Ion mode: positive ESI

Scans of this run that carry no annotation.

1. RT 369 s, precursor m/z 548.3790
114.0960 2
123.1282 2
131.0845 2
135.0629 3
137.0741 38
146.0313 2
177.1746 2
194.0477 4
195.1184 2
211.0784 2
217.1303 2
227.1275 2
248.0992 3
248.1134 3
249.1198 3
266.1166 4
278.9113 2
287.1755 2
290.1230 2
291.1152 4
304.1408 3
308.1292 12
314.2516 3
320.2568 2
322.1633 5
326.2585 2
374.7285 2
406.3129 3
428.4011 2
434.3002 10
452.3041 2
473.3214 3
482.2641 2
512.3452 2
515.3727 6
548.3842 100

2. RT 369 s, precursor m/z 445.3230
79.0576 22
81.0741 22
91.0601 33
93.0749 46
95.0894 43
105.0738 63
107.0867 39
109.1062 19
115.0570 17
117.0742 36
119.0891 38
121.1073 35
131.0901 55
133.1049 33
135.1282 25
142.0846 17
143.0908 51
145.1067 100
155.0861 41
157.1064 45
159.1208 20
161.1376 23
169.1049 25
171.1217 21
179.0971 19
179.1162 20
182.1124 18
183.1234 50
185.1406 21
195.1197 53
197.1403 27
209.1429 37
221.1385 21
223.1503 16
235.1616 19
249.1645 19

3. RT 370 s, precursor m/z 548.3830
123.0895 1
137.0739 9
138.0773 2
139.9960 1
147.0591 1
147.0782 1
150.1430 2
179.0861 1
185.2079 1
201.0737 6
205.0942 1
225.1714 1
232.1370 1
244.2100 1
249.1004 1
255.8497 1
266.1159 7
273.9183 1
290.1172 4
291.1228 1
308.1277 15
309.1338 1
311.0723 1
311.1186 1
315.1753 2
322.1386 2
405.2394 1
406.3005 5
434.2989 2
447.2808 3
505.0348 2
506.0347 1
530.3876 2
531.3601 1
537.3542 1
548.3778 100

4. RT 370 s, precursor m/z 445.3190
79.0558 27
81.0758 47
91.0585 55
93.0735 68
95.0901 31
105.0729 93
107.0907 54
109.1064 39
117.0684 32
119.0895 81
121.1071 33
129.0734 56
131.0909 75
133.1063 64
142.0834 48
143.0908 100
145.1060 85
147.1224 30
155.0903 58
156.0981 33
157.1063 74
159.1216 52
169.1060 63
171.1233 74
181.1066 31
182.1177 28
183.1225 51
185.1358 27
194.1139 29
195.1219 85
197.1366 42
199.1562 31
208.1297 31
211.1570 29
237.1768 39
251.1847 27

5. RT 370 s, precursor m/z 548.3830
84.0434 1
106.0301 1
109.1095 2
137.0748 32
139.0397 1
143.0924 1
147.0482 1
154.0223 1
162.0697 2
194.0557 1
203.0915 1
213.1325 1
237.1132 1
246.1259 2
285.1786 1
290.1303 1
293.9655 1
305.1388 1
308.1364 6
322.1422 3
352.1708 2
361.8745 1
391.0653 1
406.3039 3
408.3032 2
434.2999 1
436.3274 1
440.3451 1
456.1580 1
473.8047 1
489.1535 1
492.2318 2
493.2671 2
507.3471 2
533.3418 1
548.3849 100

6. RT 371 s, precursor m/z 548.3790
93.0758 2
100.0774 2
123.1240 1
137.0721 30
138.0790 3
140.0428 2
144.0162 2
165.1765 1
171.0870 2
189.0382 1
194.0457 2
208.0521 3
218.1280 2
225.0879 1
249.0633 2
249.0846 3
274.7182 2
280.1396 4
290.1210 7
295.1957 2
304.1447 6
308.1345 4
320.2650 2
322.1432 7
323.1322 3
323.2725 3
328.1425 1
341.2073 1
348.1767 2
406.3015 3
434.3288 2
436.2912 2
466.0076 2
475.2893 1
501.3082 2
548.3797 100

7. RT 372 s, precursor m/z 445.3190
81.0733 35
91.0575 47
93.0743 57
95.0895 55
105.0741 86
107.0886 61
109.0686 20
117.0743 23
119.0892 39
131.0902 55
133.1054 94
143.0891 29
145.1077 100
155.0886 30
157.1050 63
159.1205 67
167.0905 24
169.1040 24
171.1252 36
183.1200 37
185.1378 37
192.0930 25
195.1226 41
197.1422 21
199.1528 23
209.1388 25
221.1408 39
221.9438 18
222.1412 15
225.1689 18
235.1497 15
239.1877 16
262.1774 25
267.3211 15
307.2441 14
324.3191 22

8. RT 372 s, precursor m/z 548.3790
84.0498 3
95.0924 5
101.0783 3
114.0403 3
131.0922 4
136.0839 3
137.0734 28
139.0611 3
171.0797 3
183.0982 3
189.0364 9
206.9998 3
213.9830 5
218.0961 3
231.0499 7
232.1203 3
250.2168 2
266.1274 3
280.1341 5
290.1211 3
291.1393 3
304.1355 7
305.6770 2
308.1337 16
320.2348 3
322.1577 7
343.1161 5
361.3495 5
372.7471 3
402.7743 3
407.3155 8
425.2315 4
444.1056 3
488.3157 3
515.3616 3
548.3784 100

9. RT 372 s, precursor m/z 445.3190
79.0576 27
91.0584 100
93.0743 50
95.0899 69
105.0747 91
107.0898 78
117.0746 29
119.0912 51
121.1052 46
128.0680 19
129.0764 31
130.0834 16
131.0903 44
132.0916 20
133.1062 38
135.1228 27
143.0908 55
145.1074 73
147.1206 28
155.0902 36
157.1069 41
159.1236 53
167.0903 24
170.1164 19
171.1217 36
173.1375 29
183.1225 39
185.1379 44
186.1424 29
195.1226 46
197.1430 36
211.1465 30
213.1724 23
221.1396 18
223.1573 32
225.1684 32

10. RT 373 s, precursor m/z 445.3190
79.0590 37
91.0585 60
93.0738 61
95.0914 43
105.0736 100
107.0927 36
115.0604 68
116.0690 26
117.0744 63
119.0896 65
121.1022 27
128.0640 32
129.0764 28
131.0895 55
133.1082 39
143.0905 59
145.1042 79
155.0900 50
157.1058 91
159.1241 52
168.1001 21
169.1101 85
170.1132 35
171.1225 51
181.1064 31
183.1257 48
185.1375 34
193.1083 29
195.1232 48
197.1385 56
199.1544 28
209.1395 33
211.1540 21
223.1492 36
225.1694 37
237.1719 22

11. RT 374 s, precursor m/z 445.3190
79.0547 20
81.0758 18
91.0596 62
93.0741 95
95.0909 24
105.0741 100
107.0885 49
109.1065 33
117.0750 47
119.0898 33
121.1050 25
129.0785 33
131.0910 57
133.1071 34
142.0817 34
143.0924 71
144.1033 32
145.1061 88
155.0925 30
157.1031 26
159.1241 46
167.0907 21
169.1085 24
171.1226 38
173.1365 22
181.1049 20
183.1255 55
185.1370 22
195.1222 43
197.1388 35
199.1527 24
201.1714 17
209.1411 23
210.1427 17
239.1877 18
279.2138 22

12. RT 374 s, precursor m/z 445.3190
79.0567 21
91.0581 46
93.0744 66
95.0917 25
105.0756 77
106.0748 26
107.0883 41
117.0745 45
119.0904 47
129.0763 30
131.0888 45
133.1075 33
135.1237 21
141.0741 21
143.0923 64
145.1071 100
146.1111 19
147.1229 26
155.0897 27
157.1079 61
159.1230 33
167.0868 35
171.1203 66
181.1069 23
182.1148 21
183.1269 37
185.1383 26
195.1203 29
196.1315 22
197.1400 46
209.1390 29
211.1548 31
225.1733 17
237.1730 24
263.1933 18
277.2045 25

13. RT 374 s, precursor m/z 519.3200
84.0488 4
86.1002 4
92.0536 5
111.1197 7
119.0883 4
124.1107 7
127.0439 4
135.1204 7
138.9954 4
145.0844 14
155.0850 6
177.1743 4
224.9313 4
252.9589 4
260.2026 5
263.0829 5
266.1584 4
272.8658 6
273.1914 4
287.8906 6
306.0275 4
306.2194 4
317.2582 4
320.0306 4
376.0696 4
381.2903 4
405.1950 8
408.8151 6
430.1761 6
437.1046 21
438.2553 4
457.3230 16
459.3231 15
476.3221 10
479.2589 5
519.3241 100

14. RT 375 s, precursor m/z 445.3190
77.0425 25
79.0580 27
91.0581 87
93.0736 30
95.0916 40
105.0739 100
107.0868 37
117.0753 39
119.0904 55
131.0895 43
133.1040 37
142.0825 15
143.0906 52
145.1069 53
147.1300 23
148.1234 15
155.0921 27
157.1065 49
159.1234 38
167.0881 17
169.1051 50
170.1138 20
171.1248 27
181.1057 16
182.1040 19
183.1251 35
185.1373 36
187.1523 18
195.1277 23
197.1401 27
209.1423 40
210.1465 17
223.1522 35
244.1287 15
247.1577 15
387.2986 16

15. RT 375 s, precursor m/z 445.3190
79.0570 28
81.0745 42
91.0590 85
93.0745 100
95.0892 71
105.0749 77
106.0754 24
117.0735 52
119.0902 57
128.0676 29
129.0732 34
129.0834 32
131.0890 52
133.1067 39
141.0789 34
143.0895 59
145.1058 94
147.1216 51
155.0856 64
157.1085 36
159.1247 53
169.1095 35
171.1227 44
172.1272 23
181.1021 46
183.1252 81
185.1408 52
195.1226 98
198.1454 26
199.1525 33
207.1239 26
209.1411 26
211.1532 33
221.1335 23
223.1550 42
237.1695 33

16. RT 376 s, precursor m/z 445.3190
81.0734 24
91.0577 57
93.0736 43
95.0925 54
105.0734 100
107.0892 57
117.0733 24
119.0894 56
121.1061 29
128.0685 31
129.0735 45
131.0895 25
133.1062 29
134.1091 24
141.0757 28
143.0898 45
145.1043 66
155.0901 42
157.1070 48
169.1073 52
171.1207 44
173.1357 20
179.0930 20
180.1002 21
181.1068 22
183.1236 26
185.1407 29
195.1233 47
197.1367 37
207.1231 31
209.1421 19
211.1501 26
219.1314 19
223.1546 35
235.1531 23
237.1730 20

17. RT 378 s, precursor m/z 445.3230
79.0567 43
81.0766 26
91.0585 74
93.0735 100
95.0881 42
105.0745 83
107.0872 95
117.0731 52
119.0909 53
121.1011 26
128.0647 27
131.0921 86
133.1085 60
141.0741 29
143.0901 51
145.1053 84
155.0893 64
157.1083 43
159.1252 88
161.1375 28
165.0722 35
169.1029 53
171.1241 36
181.1096 62
183.1226 27
185.1345 59
186.1358 26
195.1253 35
197.1390 78
207.1246 38
211.1538 33
223.1546 53
234.1493 36
236.1632 26
239.1805 40
263.1856 28

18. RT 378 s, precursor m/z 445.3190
91.0583 65
93.0733 68
95.0899 51
97.0693 28
105.0745 100
107.0927 34
117.0730 63
119.0891 37
121.1037 50
129.0751 32
131.0921 72
133.1055 25
139.0815 26
143.0923 65
145.1063 70
147.1217 20
155.0914 46
157.1031 34
159.1222 41
167.0913 26
168.0969 25
169.0977 22
171.1227 44
173.1386 33
181.1054 29
182.1145 25
183.1202 39
194.1115 23
195.1211 41
196.1303 25
197.1378 34
211.1506 22
221.1384 30
249.1691 31
252.9507 26
389.2566 22

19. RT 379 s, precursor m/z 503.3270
97.0678 5
123.1147 5
131.0925 6
134.0339 6
151.0795 8
184.0878 5
224.0336 5
248.1073 5
251.0703 5
252.7299 11
268.1562 15
318.0857 6
374.1129 7
376.3228 15
410.2910 6
416.0327 5
425.7840 5
427.7948 7
441.0954 20
459.3497 5
460.3440 6
461.3047 6
462.2988 5
465.2973 5
485.1123 5
485.3258 5
503.3283 100

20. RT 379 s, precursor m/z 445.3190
81.0740 24
91.0580 49
93.0661 26
93.0762 60
95.0889 25
105.0746 86
107.0904 33
109.1046 17
115.0564 23
117.0758 58
119.0899 75
129.0734 36
131.0890 67
133.1057 41
141.0756 24
142.0822 33
143.0898 71
145.1052 100
147.1214 33
155.0922 57
157.1083 36
158.1124 23
159.1226 34
167.0917 38
169.1058 35
171.1246 53
181.1071 42
183.1218 38
195.1256 32
197.1378 26
211.1534 34
221.1368 36
223.1610 30
238.1738 17
251.1857 21
291.2195 17

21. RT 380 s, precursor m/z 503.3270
52.9202 4
79.0567 4
84.0450 4
124.9870 4
135.0872 7
137.0966 4
143.0911 5
166.0711 4
170.1194 4
183.1467 4
207.1240 4
229.0936 5
268.1543 4
275.9585 5
291.1832 4
295.1020 10
318.1481 4
353.0580 5
379.2343 4
397.1891 6
407.7769 5
407.7950 6
408.3068 4
416.0644 10
425.7882 8
425.8128 7
427.7896 4
441.2977 4
442.7398 4
459.3305 9
460.3338 9
461.3237 7
503.3219 100

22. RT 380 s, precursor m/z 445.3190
79.0578 29
91.0580 95
93.0726 89
95.0902 25
105.0753 99
107.0909 16
119.0894 34
129.0723 27
131.0917 70
133.1028 56
135.1202 17
141.0741 17
143.0929 67
145.1066 100
147.1203 34
153.0708 17
155.0903 33
157.1054 29
159.1212 47
160.1270 16
165.0751 28
169.1057 52
173.1403 21
181.1089 53
183.1214 53
185.1390 34
193.1104 18
195.1208 19
198.1391 17
199.1519 17
200.9699 22
207.1269 18
209.1368 43
223.1530 25
239.1830 20
275.2279 17

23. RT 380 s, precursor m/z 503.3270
84.0477 4
93.0726 3
114.1038 3
123.0790 3
129.0714 3
147.9847 3
164.9207 3
183.1252 3
185.1388 3
202.0924 3
215.0852 5
250.1869 3
279.1444 3
303.0713 3
334.0491 3
346.0566 3
371.4245 3
379.2231 3
380.2429 3
407.2704 3
416.0721 13
417.0605 7
439.0807 3
457.4260 3
459.3074 3
459.3352 8
460.3520 8
503.3255 100

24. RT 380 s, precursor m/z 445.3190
79.0559 15
91.0579 57
93.0743 42
95.0882 46
105.0742 100
107.0884 24
117.0729 28
119.0891 63
121.1046 20
129.0741 33
131.0913 63
133.1081 36
141.0795 25
142.0822 21
143.0909 38
145.1064 81
155.0913 61
157.1037 34
158.1095 16
159.1228 19
169.1029 31
171.1235 47
181.1067 44
183.1253 43
185.1364 36
195.1221 23
197.1380 34
199.1514 29
207.1278 34
209.1416 18
211.1562 16
221.1378 27
223.1532 41
225.1576 32
237.1696 17
253.1965 16

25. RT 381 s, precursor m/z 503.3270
109.1018 2
119.0874 2
137.0678 2
139.1172 6
139.9365 2
158.9604 2
173.0161 2
181.1085 2
189.1365 4
213.1317 2
225.1595 2
235.9988 2
257.1527 2
292.9985 2
338.2111 2
361.2180 2
379.2267 9
389.2495 4
407.7821 2
412.1886 2
417.2982 3
425.8143 2
441.0894 5
441.3241 5
442.3222 2
443.0928 2
459.3374 4
460.3185 2
461.3143 3
461.3593 2
461.3822 2
485.3085 3
486.3044 4
486.3374 3
500.7116 2
503.3201 100

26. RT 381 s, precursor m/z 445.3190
91.0591 100
93.0734 47
95.0882 68
105.0728 99
107.0838 31
107.0910 27
107.0967 40
119.0883 41
121.1067 28
129.0745 18
131.0881 62
132.0965 19
133.1053 41
141.0681 28
142.0804 46
143.0911 30
145.1062 77
147.1216 30
157.1056 31
159.1230 40
161.1352 19
167.0903 21
169.1084 36
171.1222 90
181.1093 18
183.1200 52
185.1389 47
195.1239 32
206.1099 28
209.1401 49
211.1522 21
213.1686 18
221.1374 22
233.1418 20
235.1532 23
238.1790 21

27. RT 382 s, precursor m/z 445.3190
81.0719 48
91.0580 55
93.0742 56
95.0894 38
105.0732 61
107.0884 21
117.0736 41
119.0892 65
121.1058 20
129.0734 27
131.0905 29
133.1025 37
133.1142 20
141.0734 22
143.0900 61
145.1071 100
147.1210 27
155.0908 32
157.1081 34
159.1220 55
162.1387 19
168.0982 25
169.1080 27
171.1250 37
181.1055 21
183.1232 39
185.1360 26
194.1137 18
195.1191 18
197.1373 32
207.1252 32
209.1377 40
211.1506 38
223.1518 35
251.1890 18
263.1845 20

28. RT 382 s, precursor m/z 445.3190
79.0590 22
91.0583 65
93.0742 88
95.0879 48
105.0752 76
107.0923 31
115.0605 24
117.0754 32
119.0896 57
121.1031 32
128.0688 20
129.0753 48
131.0895 37
133.1064 54
141.0759 21
143.0891 92
145.1060 52
147.1239 24
155.0914 36
157.1078 58
159.1226 47
169.1068 100
171.1201 56
181.1089 44
183.1228 45
195.1231 33
196.1302 21
197.1398 58
207.1211 21
209.1415 29
211.1526 22
223.1519 22
235.1535 32
237.1661 23
247.1536 29
249.1712 23

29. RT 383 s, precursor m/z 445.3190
77.0427 38
79.0601 21
91.0586 80
93.0723 94
105.0754 100
107.0897 36
117.0733 25
119.0920 53
121.1055 22
128.0662 31
129.0744 32
131.0902 69
133.1051 57
141.0727 27
143.0932 40
145.1069 54
147.1211 29
155.0927 44
156.1017 27
157.1057 41
159.1229 35
167.0880 22
169.1074 38
171.1242 51
181.1061 48
183.1240 49
193.1071 58
195.1245 55
196.1347 21
197.1387 38
199.1551 23
209.1407 26
211.1429 22
221.1379 37
235.1546 22
251.1820 21

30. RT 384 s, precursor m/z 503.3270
109.0598 2
149.1030 7
166.0665 3
173.1354 2
175.1556 2
177.1143 2
214.0993 2
253.1377 2
261.1699 2
269.2601 2
272.1425 2
272.3355 2
281.8044 2
308.2131 2
310.1026 2
350.0854 2
361.2200 2
372.0573 2
379.2345 6
392.2763 3
394.1096 2
402.0863 2
408.2712 2
408.8004 2
417.2800 2
422.1466 2
427.7943 2
427.8191 2
428.8067 2
431.1393 2
432.0889 2
442.3172 3
459.3300 11
485.3659 2
503.3246 100

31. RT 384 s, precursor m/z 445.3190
79.0577 16
81.0748 17
91.0585 40
93.0740 60
95.0906 27
105.0744 71
107.0895 20
119.0894 32
129.0742 24
131.0771 14
131.0902 51
133.1074 36
143.0914 55
145.1066 100
147.1228 32
155.0925 18
157.1060 58
159.1237 59
169.1070 43
171.1206 46
181.1088 15
183.1247 28
185.1344 19
193.1047 19
195.1272 47
197.1365 36
199.1574 15
207.1242 28
209.1372 31
211.1549 26
219.1168 17
223.1522 17
237.1692 39
248.1557 14
251.1913 18
291.9762 16

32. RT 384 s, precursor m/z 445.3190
79.0574 42
91.0593 53
93.0750 99
95.0891 55
105.0744 100
107.0895 49
117.0736 59
119.0907 48
131.0913 100
133.1043 48
142.0826 30
143.0919 67
145.1066 72
146.1078 28
147.1223 26
148.1208 27
155.0920 38
157.1035 46
159.1178 62
167.0926 28
169.1070 60
171.1202 39
173.1420 33
181.1055 36
183.1236 60
185.1401 30
193.1078 24
194.1083 24
195.1216 48
197.1390 40
207.1326 29
209.1375 29
211.1546 37
223.1551 38
277.2007 26
279.2177 32

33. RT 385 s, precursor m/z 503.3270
123.0851 4
124.1156 3
139.0991 3
142.0897 4
184.1298 3
209.1449 4
253.1954 4
257.1433 4
273.1745 7
277.1171 3
326.8114 4
362.2143 3
375.2380 3
376.0702 6
379.2331 4
389.2624 3
392.7973 3
401.9928 4
423.1582 3
425.7933 3
442.2998 3
443.2838 25
443.3179 4
443.8190 3
459.3359 31
460.3404 17
461.2753 7
461.3286 10
465.3159 3
486.3028 3
487.3227 3
503.3231 100

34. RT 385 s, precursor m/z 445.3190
77.0443 26
91.0579 74
93.0744 68
95.0896 37
105.0729 78
107.0897 52
117.0775 36
119.0916 57
128.0647 25
129.0751 43
131.0900 100
133.1053 56
143.0906 67
145.1055 76
147.1227 40
155.0903 72
157.1087 31
159.1233 61
167.0894 27
169.1071 63
171.1194 35
173.1384 22
181.1055 83
182.1160 23
183.1239 42
193.1090 25
194.1142 20
195.1227 47
197.1360 37
207.1184 41
209.1387 30
211.1544 41
221.1373 33
223.1513 44
247.1597 24
334.2622 21

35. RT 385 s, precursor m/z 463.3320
79.0584 30
81.0723 31
91.0574 71
93.0718 51
95.0916 39
105.0748 81
107.0874 54
119.0913 33
128.0652 37
129.0756 44
130.0797 25
131.0896 85
133.1061 65
135.1228 23
143.0961 38
145.1063 100
146.1121 23
147.1182 21
155.0883 47
156.0946 24
157.1041 49
159.1243 32
160.1266 20
169.1103 56
170.1120 28
171.1207 40
173.1388 22
183.1257 51
185.1343 37
195.1255 53
199.1532 22
209.1407 34
211.1566 28
221.1425 25
223.1429 29
225.1672 44

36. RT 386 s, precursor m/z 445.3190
79.0583 28
91.0597 62
93.0753 57
95.0901 30
105.0734 100
107.0895 72
115.0589 19
118.0766 33
119.0896 73
128.0679 22
131.0894 39
133.1060 30
142.0806 38
143.0902 51
144.1000 26
145.1032 75
146.1044 21
151.0826 20
155.0909 33
157.1063 65
159.1200 19
165.0796 38
169.1050 33
171.1202 20
181.1055 35
183.1224 24
185.1399 59
193.1033 22
195.1230 59
197.1374 47
209.1382 43
223.1522 25
225.1702 20
235.1576 25
237.1674 28
263.1847 20

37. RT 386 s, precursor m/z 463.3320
91.0584 39
93.0741 41
95.0897 30
105.0737 100
107.0913 48
117.0744 26
119.0925 27
121.1047 19
129.0758 25
131.0909 39
133.1044 22
141.0754 19
143.0900 45
145.1056 77
146.1096 16
147.1251 35
155.0922 17
156.0984 14
157.1082 41
159.1221 49
161.1336 19
167.0895 23
168.0970 19
169.1069 49
171.1235 42
173.1430 17
183.1219 39
185.1366 45
195.1220 32
197.1311 11
197.1449 21
199.1536 13
207.1257 14
211.1499 25
225.1701 13
249.1754 16

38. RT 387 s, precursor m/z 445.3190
91.0574 45
93.0760 31
95.0889 31
105.0731 67
107.0884 36
119.0891 72
121.1051 23
129.0734 25
131.0889 48
133.1058 22
141.0769 29
142.0826 13
143.0912 42
145.1059 100
147.1210 23
153.0748 14
155.0896 26
157.1064 18
159.1237 31
168.0958 20
169.1082 30
171.1223 35
173.1363 13
180.1003 13
183.1232 27
184.1319 13
185.1371 38
187.1503 15
193.1114 15
195.1213 13
197.1358 34
207.1261 13
209.1387 32
237.1707 15
247.1483 15
263.1834 13

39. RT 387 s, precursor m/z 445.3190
81.0756 18
91.0564 49
93.0754 24
95.0927 32
105.0736 100
107.0891 29
117.0750 24
119.0900 48
121.1032 28
128.0652 26
129.0783 22
131.0917 33
133.1078 59
141.0746 20
142.0822 45
143.0883 84
145.1051 70
149.1412 20
153.0784 21
155.0951 19
156.0973 26
157.1062 42
159.1209 38
168.1010 19
169.1076 48
171.1193 34
182.1123 22
183.1214 58
185.1377 58
193.1048 38
195.1237 42
196.1243 26
197.1419 50
221.1412 33
225.1675 24
263.1820 22

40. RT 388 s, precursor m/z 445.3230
79.0585 25
81.0742 62
91.0586 38
92.0643 23
93.0738 73
95.0909 26
105.0750 59
107.0894 52
109.1056 30
117.0742 29
119.0894 44
128.0684 19
129.0744 45
131.0888 75
133.1047 68
143.0888 80
145.1071 100
147.1259 31
157.1072 41
159.1223 21
161.1340 26
169.1054 54
171.1190 38
173.1347 19
181.1087 32
183.1229 47
184.1249 24
185.1420 60
195.1209 27
197.1401 25
207.1305 28
209.1394 39
211.1550 26
223.1569 44
253.1976 32
265.2051 21
